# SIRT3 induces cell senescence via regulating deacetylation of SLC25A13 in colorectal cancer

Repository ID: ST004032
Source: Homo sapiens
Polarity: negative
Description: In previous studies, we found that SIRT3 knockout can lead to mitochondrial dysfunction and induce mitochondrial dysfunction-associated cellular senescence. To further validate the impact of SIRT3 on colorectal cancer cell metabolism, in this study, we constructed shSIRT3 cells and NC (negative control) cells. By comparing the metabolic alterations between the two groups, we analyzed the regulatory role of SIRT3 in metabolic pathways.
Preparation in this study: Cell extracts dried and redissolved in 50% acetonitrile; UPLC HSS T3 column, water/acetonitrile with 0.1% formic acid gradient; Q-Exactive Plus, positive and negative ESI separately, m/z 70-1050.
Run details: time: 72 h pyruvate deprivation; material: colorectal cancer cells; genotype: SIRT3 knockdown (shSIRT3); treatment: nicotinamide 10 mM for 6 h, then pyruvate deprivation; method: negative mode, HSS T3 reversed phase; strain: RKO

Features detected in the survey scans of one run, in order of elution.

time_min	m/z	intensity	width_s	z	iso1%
9.95	543.2472	1.2e6	7	1	27
9.95	362.8739	6.9e5	115	-	-
9.95	601.2525	3.9e5	7	-	-
9.95	353.8470	3.5e5	80	-	-
9.95	484.7875	2.7e5	50	-	-
9.95	145.9399	2.5e5	116	-	-
9.95	144.0549	1.8e5	41	-	-
9.95	272.1856	1.8e5	4	-	-
9.97	196.9203	2.2e5	49	-	-
9.99	228.1591	2.0e6	5	1	12
9.99	194.9227	1.0e6	146	-	-
9.99	191.9308	5.1e5	137	-	-
9.99	124.0497	4.6e5	142	-	-
9.99	134.8928	4.3e5	64	-	-
10.01	372.0612	2.3e5	26	-	-
10.02	357.2203	2.0e6	9	1	22
10.02	416.2461	4.4e5	15	-	-
10.02	159.1009	4.2e5	6	-	-
10.02	91.0282	2.9e5	18	-	-
10.02	359.9832	2.0e5	6	-	-
10.04	102.9469	9.0e5	147	-	-
10.04	216.0686	3.0e5	6	-	-
10.04	84.0266	2.6e5	128	-	-
10.04	742.4405	2.6e5	5	-	-
10.04	171.9321	2.4e5	109	-	-
10.05	105.9340	4.9e5	137	-	-
10.05	301.2120	4.7e5	5	-	-
10.05	171.1009	4.1e5	42	-	-
10.05	328.8272	1.8e5	44	-	-
10.07	180.8979	1.1e6	129	-	-
10.07	193.0490	5.9e5	5	-	-
10.07	340.8521	5.9e5	91	-	-
10.07	144.9414	2.8e5	122	-	-
10.07	475.1593	2.0e5	20	-	-
10.07	600.2937	1.7e5	7	-	-
10.09	258.9147	8.1e5	130	-	-
10.10	370.1678	8.6e5	5	1	23
10.10	334.8621	4.5e5	84	-	-
10.10	283.1361	4.3e5	5	-	-
10.12	137.0225	1.5e6	8	1	9
10.12	150.0001	1.2e6	6	-	-
10.12	199.8853	6.1e5	126	-	-
10.12	187.9402	6.0e5	115	-	-
10.12	393.1111	5.0e5	5	-	-
10.12	93.0327	3.7e5	8	-	-
10.14	132.8660	1.9e6	94	-	-
10.14	138.0178	1.8e6	6	-	-
10.14	241.0493	6.4e5	6	-	-
10.14	136.8614	4.9e5	95	-	-
10.14	459.1644	4.4e5	9	-	-
10.14	273.1333	2.5e5	4	-	-
10.14	505.1699	2.4e5	6	-	-
10.15	90.9317	1.0e6	156	-	-
10.15	507.1853	1.8e5	24	-	-
10.17	228.9540	2.3e5	70	-	-
10.19	213.1117	2.9e5	9	-	-
10.19	131.0347	2.0e5	19	-	-
10.21	673.3825	2.8e5	9	-	-
10.21	289.0666	2.0e5	68	-	-
10.22	417.1804	4.9e5	4	-	-
10.22	602.3090	4.7e5	13	-	-
10.22	369.2268	4.4e5	11	-	-
10.22	258.1522	3.3e5	4	-	-
10.24	526.2208	1.1e6	5	1	27
10.24	287.1391	4.0e5	5	-	-
10.24	153.8982	2.9e5	113	-	-
10.24	511.0458	2.7e5	5	-	-
10.24	829.5756	1.7e5	9	-	-
10.26	464.1840	4.1e5	5	-	-
10.27	112.0497	3.2e5	199	-	-
10.27	125.8973	1.7e5	65	-	-
10.29	226.1071	1.0e6	7	-	-
10.29	123.9001	6.0e5	89	-	-
10.29	299.9178	2.5e5	118	-	-
10.29	225.1118	2.4e5	12	-	-
10.29	260.9150	2.1e5	130	-	-
10.31	371.2426	1.8e5	12	-	-
10.31	530.1834	1.8e5	12	-	-
10.32	506.3232	2.9e5	27	-	-
10.32	91.0282	2.1e5	7	-	-
10.34	289.1005	7.3e5	6	-	-
10.34	269.1207	4.5e5	66	-	-
10.34	401.0772	2.5e5	4	-	-
10.34	481.0198	1.9e5	4	-	-
10.36	260.0916	8.7e5	6	1	16
10.36	479.0199	4.1e5	6	-	-
10.36	604.3250	2.3e5	7	-	-
10.36	148.9170	2.0e5	173	-	-
10.36	505.1698	1.8e5	6	-	-
10.37	527.3542	1.2e6	4	1	27
10.37	296.1127	3.6e5	5	-	-
10.37	488.0294	3.4e5	4	-	-
10.37	392.1010	2.0e5	4	-	-
10.39	388.1049	1.9e6	6	1	19
10.39	342.0994	1.8e6	6	1	20
10.39	310.1624	1.2e6	6	-	-
10.39	134.8633	9.5e5	90	-	-
10.39	278.1515	5.1e5	5	-	-
10.39	387.0972	4.6e5	4	-	-
10.39	225.1483	4.1e5	4	-	-
